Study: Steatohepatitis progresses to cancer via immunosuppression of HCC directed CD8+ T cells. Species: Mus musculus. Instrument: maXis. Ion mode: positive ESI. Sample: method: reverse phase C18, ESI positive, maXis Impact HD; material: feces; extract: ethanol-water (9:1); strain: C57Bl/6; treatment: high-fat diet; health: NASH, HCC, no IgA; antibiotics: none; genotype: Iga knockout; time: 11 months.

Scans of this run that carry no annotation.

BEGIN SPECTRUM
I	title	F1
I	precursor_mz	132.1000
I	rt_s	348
#	m/z	int
1	86.094	90
2	87.097	4
3	98.998	6
4	109.906	6
5	114.087	5
6	122.014	4
7	132.100	100
END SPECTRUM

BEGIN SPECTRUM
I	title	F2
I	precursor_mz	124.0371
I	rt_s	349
#	m/z	int
1	77.989	2
2	124.037	100
END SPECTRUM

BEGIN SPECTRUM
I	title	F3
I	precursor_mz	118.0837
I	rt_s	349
#	m/z	int
1	90.899	8
2	113.524	10
3	118.085	100
END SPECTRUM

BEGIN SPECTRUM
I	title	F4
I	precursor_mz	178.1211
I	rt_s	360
#	m/z	int
1	83.006	6
2	97.986	7
3	100.988	8
4	115.999	6
5	119.049	21
6	130.999	35
7	149.009	10
8	155.048	9
9	167.004	9
10	173.040	7
11	178.120	100
END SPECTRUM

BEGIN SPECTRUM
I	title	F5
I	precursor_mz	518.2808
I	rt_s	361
#	m/z	int
1	259.772	11
2	395.225	13
3	413.241	29
4	429.235	21
5	431.250	96
6	432.243	16
7	447.227	16
8	449.264	46
9	450.253	29
10	465.246	43
11	466.257	15
12	467.272	55
13	468.272	24
14	493.255	21
15	494.249	16
16	495.261	100
17	496.270	31
18	507.998	12
END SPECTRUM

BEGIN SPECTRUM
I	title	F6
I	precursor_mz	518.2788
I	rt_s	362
#	m/z	int
1	357.290	12
2	359.718	12
3	413.239	36
4	417.288	12
5	429.236	14
6	431.252	48
7	447.244	31
8	449.253	86
9	450.261	34
10	465.248	55
11	467.266	52
12	490.276	14
13	493.245	29
14	494.244	13
15	495.262	100
16	496.268	16
17	499.257	17
18	507.489	22
END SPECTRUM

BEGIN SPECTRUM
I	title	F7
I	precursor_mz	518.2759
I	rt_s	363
#	m/z	int
1	114.052	16
2	136.988	16
3	191.030	18
4	201.046	20
5	413.244	33
6	429.228	28
7	431.250	31
8	447.239	34
9	448.246	16
10	449.264	36
11	459.246	16
12	465.257	49
13	467.271	50
14	493.238	17
15	495.261	100
16	496.258	26
17	497.852	17
18	507.498	28
END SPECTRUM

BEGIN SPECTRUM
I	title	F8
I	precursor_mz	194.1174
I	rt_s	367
#	m/z	int
1	111.113	7
2	123.115	5
3	135.044	46
4	143.998	8
5	157.047	6
6	158.058	14
7	167.019	8
8	170.945	6
9	173.010	5
10	182.078	11
11	194.115	100
END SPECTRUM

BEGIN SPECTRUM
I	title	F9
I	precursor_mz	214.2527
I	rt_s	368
#	m/z	int
1	84.958	100
2	91.903	44
3	93.063	51
4	98.017	60
5	117.071	77
6	131.930	81
7	144.002	79
8	146.997	65
9	150.973	47
10	161.991	60
11	167.946	60
12	169.948	79
13	172.954	28
14	193.135	65
15	195.139	60
END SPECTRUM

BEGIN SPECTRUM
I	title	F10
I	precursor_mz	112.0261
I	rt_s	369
#	m/z	int
1	79.016	31
2	84.015	9
3	88.023	9
4	93.017	11
5	99.013	14
6	100.029	17
7	107.021	24
8	108.026	10
9	112.026	100
END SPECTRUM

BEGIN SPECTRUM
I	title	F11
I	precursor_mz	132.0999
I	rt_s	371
#	m/z	int
1	80.005	7
2	86.053	7
3	86.094	100
4	87.097	10
5	93.018	6
6	112.030	6
7	113.966	8
8	115.844	3
9	132.098	60
END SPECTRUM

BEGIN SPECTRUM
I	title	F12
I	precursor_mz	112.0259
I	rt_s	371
#	m/z	int
1	84.014	6
2	87.999	15
3	90.012	5
4	93.019	16
5	97.005	8
6	99.017	9
7	100.013	11
8	103.019	7
9	109.027	9
10	112.026	100
END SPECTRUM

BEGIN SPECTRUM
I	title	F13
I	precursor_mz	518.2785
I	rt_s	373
#	m/z	int
1	283.084	4
2	395.228	18
3	413.238	28
4	431.246	31
5	449.257	22
6	450.264	8
7	467.264	20
8	468.278	6
9	475.315	4
10	477.242	5
11	479.301	4
12	492.227	4
13	493.292	4
14	495.262	100
15	496.264	31
16	497.267	5
17	498.492	5
18	513.270	4
END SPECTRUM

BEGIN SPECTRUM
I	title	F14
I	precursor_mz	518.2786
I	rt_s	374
#	m/z	int
1	263.163	7
2	373.272	11
3	393.209	8
4	395.224	28
5	396.373	7
6	413.238	77
7	430.255	7
8	431.244	64
9	432.250	12
10	449.258	74
11	450.267	22
12	467.272	32
13	468.272	12
14	495.262	100
15	496.268	19
16	497.263	9
17	513.194	7
18	513.264	14
END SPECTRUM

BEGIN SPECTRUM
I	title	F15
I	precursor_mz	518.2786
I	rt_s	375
#	m/z	int
1	188.962	8
2	395.227	33
3	413.235	37
4	414.240	18
5	430.225	10
6	431.248	72
7	432.246	17
8	435.156	8
9	449.257	54
10	465.257	26
11	467.269	72
12	468.276	14
13	477.262	8
14	495.255	100
15	496.275	14
16	497.270	12
17	513.265	13
18	513.290	14
END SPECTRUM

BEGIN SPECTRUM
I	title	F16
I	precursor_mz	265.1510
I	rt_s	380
#	m/z	int
1	83.081	95
2	135.118	60
3	164.050	84
4	164.076	79
5	181.101	70
6	196.074	84
7	213.088	67
8	213.130	91
9	215.180	77
10	222.103	67
11	226.107	72
12	229.077	63
13	242.127	86
14	244.126	81
15	245.140	58
16	246.101	100
17	254.146	81
18	263.059	70
END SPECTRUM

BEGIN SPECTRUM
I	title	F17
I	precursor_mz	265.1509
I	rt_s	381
#	m/z	int
1	93.072	62
2	115.053	43
3	121.098	46
4	134.105	44
5	148.125	43
6	159.115	44
7	167.042	43
8	169.101	41
9	181.085	40
10	185.095	41
11	214.101	81
12	217.086	40
13	230.974	41
14	235.115	78
15	244.107	59
16	244.834	52
17	246.241	51
18	263.149	100
END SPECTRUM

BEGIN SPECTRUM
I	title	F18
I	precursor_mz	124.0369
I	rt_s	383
#	m/z	int
1	83.060	4
2	113.953	5
3	118.006	6
4	124.038	100
END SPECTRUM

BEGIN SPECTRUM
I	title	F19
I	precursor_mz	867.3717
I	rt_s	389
#	m/z	int
1	437.195	4
2	453.167	100
3	454.169	22
4	455.167	12
5	456.167	4
END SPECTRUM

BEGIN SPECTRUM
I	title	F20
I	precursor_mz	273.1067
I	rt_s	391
#	m/z	int
1	88.071	10
2	98.973	15
3	119.087	30
4	126.025	17
5	130.999	30
6	133.004	9
7	135.078	15
8	136.082	15
9	139.029	22
10	139.185	9
11	148.033	20
12	191.017	16
13	206.041	11
14	206.071	68
15	221.026	10
16	228.076	18
17	244.073	18
18	273.107	100
END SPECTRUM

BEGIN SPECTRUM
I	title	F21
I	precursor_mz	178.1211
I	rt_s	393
#	m/z	int
1	116.986	3
2	119.036	3
3	130.966	3
4	130.998	4
5	135.090	3
6	141.987	3
7	149.010	13
8	153.939	4
9	155.030	6
10	167.017	3
11	176.017	4
12	178.121	100
END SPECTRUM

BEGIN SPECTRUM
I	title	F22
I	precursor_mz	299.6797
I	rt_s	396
#	m/z	int
1	135.113	31
2	145.103	24
3	169.091	34
4	178.096	24
5	187.110	24
6	211.036	23
7	235.242	23
8	238.144	26
9	242.145	35
10	247.152	100
11	253.042	24
12	259.156	55
13	265.149	25
14	268.156	31
15	274.165	52
16	277.169	53
17	280.177	32
18	296.124	36
END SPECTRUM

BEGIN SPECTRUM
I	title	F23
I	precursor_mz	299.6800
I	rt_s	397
#	m/z	int
1	99.079	37
2	103.010	38
3	123.016	55
4	129.049	72
5	174.141	45
6	178.098	42
7	189.999	49
8	221.230	42
9	229.138	54
10	236.876	50
11	240.112	38
12	248.156	44
13	256.150	97
14	257.153	37
15	265.158	100
16	290.149	40
17	296.125	40
18	298.153	45
END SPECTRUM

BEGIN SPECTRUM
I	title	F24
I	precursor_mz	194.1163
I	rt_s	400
#	m/z	int
1	85.944	7
2	119.043	7
3	131.001	9
4	134.973	9
5	135.042	32
6	143.997	9
7	148.987	7
8	149.012	16
9	149.986	6
10	170.937	8
11	171.013	7
12	187.958	5
13	194.115	100
END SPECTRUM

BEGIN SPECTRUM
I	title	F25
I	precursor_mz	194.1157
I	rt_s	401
#	m/z	int
1	95.045	6
2	102.944	5
3	135.042	19
4	136.045	4
5	149.007	9
6	152.933	10
7	165.992	4
8	166.978	4
9	167.026	11
10	171.956	5
11	172.975	5
12	178.107	6
13	194.116	100
END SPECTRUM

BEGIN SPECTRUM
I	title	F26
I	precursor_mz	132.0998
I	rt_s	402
#	m/z	int
1	86.094	58
2	87.095	13
3	90.944	3
4	119.015	5
5	122.018	3
6	132.100	100
END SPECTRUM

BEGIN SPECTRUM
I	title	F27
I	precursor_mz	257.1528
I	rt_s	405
#	m/z	int
1	93.068	9
2	129.071	9
3	164.081	11
4	171.083	12
5	171.109	9
6	180.179	9
7	184.092	13
8	191.099	10
9	207.052	11
10	217.068	9
11	225.129	86
12	231.085	10
13	234.139	100
14	236.790	14
15	237.142	51
16	243.140	19
17	246.146	99
18	251.089	14
END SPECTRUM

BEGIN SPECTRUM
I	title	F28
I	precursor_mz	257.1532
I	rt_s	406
#	m/z	int
1	93.066	14
2	109.099	14
3	143.051	13
4	164.078	10
5	171.086	13
6	177.089	11
7	184.092	15
8	197.103	15
9	207.124	12
10	216.129	14
11	225.132	100
12	227.132	12
13	234.136	93
14	235.143	15
15	237.142	16
16	243.144	31
17	246.148	53
18	255.154	26
END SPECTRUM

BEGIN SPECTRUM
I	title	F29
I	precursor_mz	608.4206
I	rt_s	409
#	m/z	int
1	149.131	8
2	161.131	7
3	215.180	7
4	357.279	100
5	358.282	27
6	395.224	20
7	413.237	35
8	414.244	9
9	429.228	7
10	431.245	35
11	432.247	10
12	447.244	17
13	449.254	38
14	450.262	19
15	467.266	17
16	599.428	6
17	599.924	6
18	608.421	90
END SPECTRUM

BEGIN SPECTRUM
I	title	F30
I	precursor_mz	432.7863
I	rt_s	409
#	m/z	int
1	161.131	8
2	175.147	7
3	215.180	9
4	357.279	98
5	358.283	31
6	395.228	22
7	396.222	9
8	403.266	47
9	403.765	9
10	412.273	100
11	412.775	42
12	413.236	63
13	413.278	8
14	414.237	18
15	421.278	88
16	421.781	53
17	422.282	13
18	431.246	72
END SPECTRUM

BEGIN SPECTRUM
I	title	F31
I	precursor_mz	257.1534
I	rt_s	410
#	m/z	int
1	107.083	9
2	109.099	12
3	164.080	6
4	184.094	10
5	199.065	6
6	216.124	26
7	224.123	10
8	225.130	73
9	226.133	8
10	233.127	47
11	234.031	6
12	234.105	7
13	234.138	100
14	237.143	41
15	243.141	25
16	245.145	8
17	246.146	100
18	255.153	18
END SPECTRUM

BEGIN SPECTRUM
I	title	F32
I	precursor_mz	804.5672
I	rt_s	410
#	m/z	int
1	357.279	26
2	358.283	8
3	408.310	7
4	409.310	5
5	410.330	6
6	413.266	75
7	414.271	20
8	415.282	100
9	416.286	26
10	433.293	15
11	434.298	4
12	449.259	5
13	607.408	7
14	607.916	9
15	608.421	28
16	608.921	19
17	609.421	6
18	609.929	4
END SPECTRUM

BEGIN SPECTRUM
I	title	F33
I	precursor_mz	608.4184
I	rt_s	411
#	m/z	int
1	135.114	16
2	357.279	100
3	358.282	22
4	402.267	12
5	410.257	11
6	413.237	24
7	429.229	16
8	430.226	10
9	431.250	22
10	447.243	50
11	448.247	21
12	449.261	29
13	450.255	13
14	465.252	17
15	467.271	16
16	468.267	13
17	599.918	22
18	608.425	91
END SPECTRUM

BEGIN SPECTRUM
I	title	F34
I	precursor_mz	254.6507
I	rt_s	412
#	m/z	int
1	107.082	18
2	109.100	25
3	132.050	17
4	139.007	15
5	170.085	19
6	176.143	13
7	197.108	13
8	198.106	24
9	199.065	19
10	203.058	18
11	224.127	35
12	225.136	64
13	233.132	64
14	234.140	100
15	235.087	17
16	243.143	26
17	245.135	27
18	247.092	16
END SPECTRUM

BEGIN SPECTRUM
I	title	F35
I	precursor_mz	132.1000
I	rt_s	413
#	m/z	int
1	86.094	100
2	87.096	9
3	90.899	11
4	111.014	5
5	112.024	4
6	122.016	6
7	132.100	59
END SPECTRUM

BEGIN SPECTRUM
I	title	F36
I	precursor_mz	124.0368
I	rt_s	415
#	m/z	int
1	113.962	10
2	124.037	100
END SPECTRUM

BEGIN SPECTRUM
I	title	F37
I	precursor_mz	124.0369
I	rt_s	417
#	m/z	int
1	83.059	2
2	84.959	1
3	96.040	3
4	113.965	4
5	114.031	3
6	122.023	2
7	124.037	100
END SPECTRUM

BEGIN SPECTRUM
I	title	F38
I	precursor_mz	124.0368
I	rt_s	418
#	m/z	int
1	84.954	4
2	107.057	3
3	108.955	5
4	113.945	3
5	124.038	100
END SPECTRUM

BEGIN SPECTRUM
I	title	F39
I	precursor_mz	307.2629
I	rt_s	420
#	m/z	int
1	79.052	23
2	109.095	15
3	137.129	25
4	151.153	17
5	157.121	17
6	161.131	15
7	163.143	18
8	168.056	15
9	202.091	18
10	261.142	15
11	267.061	19
12	267.226	17
13	285.016	17
14	285.075	16
15	287.146	27
16	305.148	19
17	305.214	37
18	307.260	100
END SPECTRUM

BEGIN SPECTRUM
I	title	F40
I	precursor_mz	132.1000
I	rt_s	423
#	m/z	int
1	86.093	100
2	87.096	12
3	88.009	5
4	91.015	6
5	106.030	9
6	108.906	4
7	113.959	4
8	120.018	6
9	121.965	4
10	122.010	4
11	132.100	99
END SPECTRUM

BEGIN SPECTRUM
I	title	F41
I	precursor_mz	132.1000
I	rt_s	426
#	m/z	int
1	86.014	3
2	86.093	100
3	87.098	14
4	97.988	6
5	98.013	5
6	112.026	6
7	113.960	4
8	121.967	4
9	122.020	5
10	132.101	40
END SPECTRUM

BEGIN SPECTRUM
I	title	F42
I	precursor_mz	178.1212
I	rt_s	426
#	m/z	int
1	91.053	11
2	119.052	19
3	122.062	5
4	142.982	5
5	149.012	24
6	153.939	6
7	178.120	100
END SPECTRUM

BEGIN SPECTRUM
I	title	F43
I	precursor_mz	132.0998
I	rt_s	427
#	m/z	int
1	86.095	99
2	87.099	8
3	90.897	3
4	100.022	5
5	112.027	10
6	132.099	100
END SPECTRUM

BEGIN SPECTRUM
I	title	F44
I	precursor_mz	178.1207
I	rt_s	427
#	m/z	int
1	91.039	7
2	91.051	13
3	119.031	8
4	149.013	19
5	152.023	5
6	167.018	6
7	169.025	7
8	178.123	100
END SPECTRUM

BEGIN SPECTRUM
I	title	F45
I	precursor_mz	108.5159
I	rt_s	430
#	m/z	int
1	95.016	47
2	96.005	100
3	105.009	64
4	105.027	36
END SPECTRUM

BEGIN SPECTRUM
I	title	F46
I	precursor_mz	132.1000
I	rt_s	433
#	m/z	int
1	84.014	4
2	86.093	100
3	113.962	9
4	122.019	4
5	132.099	74
END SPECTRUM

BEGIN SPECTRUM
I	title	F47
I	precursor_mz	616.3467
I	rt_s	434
#	m/z	int
1	164.915	9
2	208.010	13
3	235.186	10
4	243.023	7
5	274.073	7
6	286.068	100
7	287.078	24
8	299.074	7
9	331.203	11
10	337.206	11
11	350.160	8
12	378.121	9
13	523.501	8
14	550.245	8
15	558.278	8
16	560.012	9
17	598.336	12
18	616.352	96
END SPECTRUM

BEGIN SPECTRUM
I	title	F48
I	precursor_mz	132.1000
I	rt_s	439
#	m/z	int
1	86.093	100
2	87.097	14
3	114.957	8
4	121.963	5
5	122.021	5
6	132.099	82
END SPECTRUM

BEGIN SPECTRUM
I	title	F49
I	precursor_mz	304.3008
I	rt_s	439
#	m/z	int
1	81.067	6
2	91.053	34
3	92.055	8
4	166.955	9
5	176.878	11
6	183.171	7
7	184.077	10
8	211.054	7
9	211.944	6
10	212.239	16
11	238.119	8
12	246.124	10
13	282.981	6
14	284.132	8
15	288.180	8
16	300.991	8
17	302.312	7
18	304.296	100
END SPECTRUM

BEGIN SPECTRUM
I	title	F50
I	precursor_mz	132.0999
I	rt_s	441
#	m/z	int
1	74.942	3
2	84.010	2
3	86.093	56
4	90.899	2
5	90.954	4
6	111.018	5
7	112.024	4
8	120.025	3
9	121.964	3
10	132.100	100
END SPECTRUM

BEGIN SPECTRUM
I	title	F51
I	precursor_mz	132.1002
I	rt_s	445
#	m/z	int
1	86.044	10
2	86.094	90
3	87.099	16
4	88.012	8
5	105.860	11
6	132.099	100
END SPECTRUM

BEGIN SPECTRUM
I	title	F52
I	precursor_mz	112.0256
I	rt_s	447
#	m/z	int
1	84.010	10
2	88.000	10
3	93.020	27
4	98.006	10
5	112.027	100
END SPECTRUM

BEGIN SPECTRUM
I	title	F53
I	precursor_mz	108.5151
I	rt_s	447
#	m/z	int
1	77.997	38
2	85.047	34
3	86.002	69
4	87.000	100
5	96.008	58
6	99.011	35
7	100.118	26
END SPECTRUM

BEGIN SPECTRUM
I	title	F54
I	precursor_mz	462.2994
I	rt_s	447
#	m/z	int
1	83.085	9
2	85.061	10
3	105.072	11
4	290.282	20
5	290.363	11
6	291.287	22
7	299.255	10
8	300.153	9
9	330.131	15
10	339.226	15
11	359.125	11
12	373.173	15
13	378.079	9
14	397.993	9
15	414.090	9
16	446.917	16
17	453.296	9
18	462.306	100
END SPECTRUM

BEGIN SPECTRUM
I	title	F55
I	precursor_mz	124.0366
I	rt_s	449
#	m/z	int
1	96.040	4
2	124.038	100
END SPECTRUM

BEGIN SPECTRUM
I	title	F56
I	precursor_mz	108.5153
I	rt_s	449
#	m/z	int
1	86.006	26
2	87.002	80
3	95.010	68
4	96.006	100
5	100.080	22
END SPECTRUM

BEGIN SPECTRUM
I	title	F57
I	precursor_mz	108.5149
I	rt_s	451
#	m/z	int
1	77.997	28
2	87.004	100
3	96.007	99
4	99.946	19
END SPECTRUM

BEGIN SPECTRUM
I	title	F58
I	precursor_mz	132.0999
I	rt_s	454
#	m/z	int
1	74.930	4
2	86.093	62
3	87.096	10
4	90.901	3
5	92.898	3
6	93.018	6
7	99.002	6
8	101.936	5
9	118.021	4
10	132.100	100
END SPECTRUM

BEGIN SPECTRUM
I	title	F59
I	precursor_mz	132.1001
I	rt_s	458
#	m/z	int
1	84.016	10
2	86.094	100
3	92.945	4
4	95.122	4
5	98.996	5
6	112.026	8
7	113.965	7
8	132.100	85
END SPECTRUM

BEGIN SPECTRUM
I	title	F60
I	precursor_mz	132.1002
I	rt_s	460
#	m/z	int
1	79.002	4
2	86.093	100
3	87.095	11
4	90.901	3
5	107.019	4
6	108.958	4
7	113.965	3
8	123.028	4
9	126.965	3
10	132.100	88
END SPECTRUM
